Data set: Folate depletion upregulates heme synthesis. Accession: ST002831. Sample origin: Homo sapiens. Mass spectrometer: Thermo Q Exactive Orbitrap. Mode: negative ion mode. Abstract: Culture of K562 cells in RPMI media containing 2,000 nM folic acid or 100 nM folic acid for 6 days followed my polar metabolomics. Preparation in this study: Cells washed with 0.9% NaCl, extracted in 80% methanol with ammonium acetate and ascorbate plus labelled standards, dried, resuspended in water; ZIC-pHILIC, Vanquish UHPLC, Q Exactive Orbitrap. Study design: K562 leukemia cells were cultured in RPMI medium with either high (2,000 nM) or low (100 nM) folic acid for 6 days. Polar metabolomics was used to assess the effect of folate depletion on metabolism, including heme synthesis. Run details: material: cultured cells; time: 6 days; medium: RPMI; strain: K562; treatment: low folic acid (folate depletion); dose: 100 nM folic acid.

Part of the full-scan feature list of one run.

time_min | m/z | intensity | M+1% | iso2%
19.77 | 552.677 | 1.6e5 | - | -
19.77 | 296.823 | 1.0e5 | - | -
19.77 | 260.905 | 1.0e5 | - | -
19.77 | 314.851 | 9.3e4 | - | -
19.77 | 458.756 | 9.1e4 | - | -
19.79 | 596.668 | 1.4e5 | - | -
19.80 | 512.685 | 6.4e5 | 6 | 48
19.80 | 216.916 | 3.4e5 | - | -
19.80 | 298.861 | 2.4e5 | - | -
19.80 | 612.644 | 2.0e5 | - | -
19.80 | 240.857 | 1.9e5 | - | -
19.80 | 634.625 | 1.8e5 | 19 | -
19.80 | 568.652 | 1.7e5 | 6 | 57
19.80 | 118.964 | 1.5e5 | - | -
19.80 | 652.597 | 1.4e5 | 17 | -
19.80 | 254.871 | 1.3e5 | - | -
19.80 | 614.642 | 1.3e5 | 9 | 22
19.80 | 598.667 | 7.9e4 | - | -
19.82 | 436.774 | 3.9e5 | 6 | 33
19.82 | 474.730 | 2.9e5 | 7 | 41
19.82 | 650.599 | 1.6e5 | - | -
19.82 | 536.729 | 7.7e4 | - | -
19.84 | 378.769 | 1.1e5 | - | -
19.84 | 232.905 | 7.5e4 | - | -
19.88 | 117.963 | 1.8e5 | - | -
19.88 | 116.964 | 1.1e5 | - | -
19.91 | 772.539 | 7.5e4 | - | -
19.95 | 116.955 | 9.6e4 | - | -
20.02 | 135.030 | 3.7e5 | - | -
20.06 | 235.121 | 1.8e5 | - | -
20.09 | 94.993 | 4.2e5 | - | -
20.13 | 105.019 | 1.5e5 | - | -
20.20 | 464.763 | 8.5e4 | - | -
20.24 | 382.818 | 1.1e5 | - | -
20.28 | 260.879 | 2.6e5 | 3 | -
20.35 | 100.985 | 3.0e5 | - | -
20.35 | 326.851 | 1.6e5 | 5 | 13
20.39 | 366.844 | 8.6e4 | - | -
20.42 | 204.913 | 3.8e5 | - | -
20.46 | 154.947 | 8.6e4 | - | -
20.60 | 135.030 | 3.6e5 | - | -
20.79 | 94.993 | 4.7e5 | - | -
20.79 | 100.985 | 2.7e5 | - | -
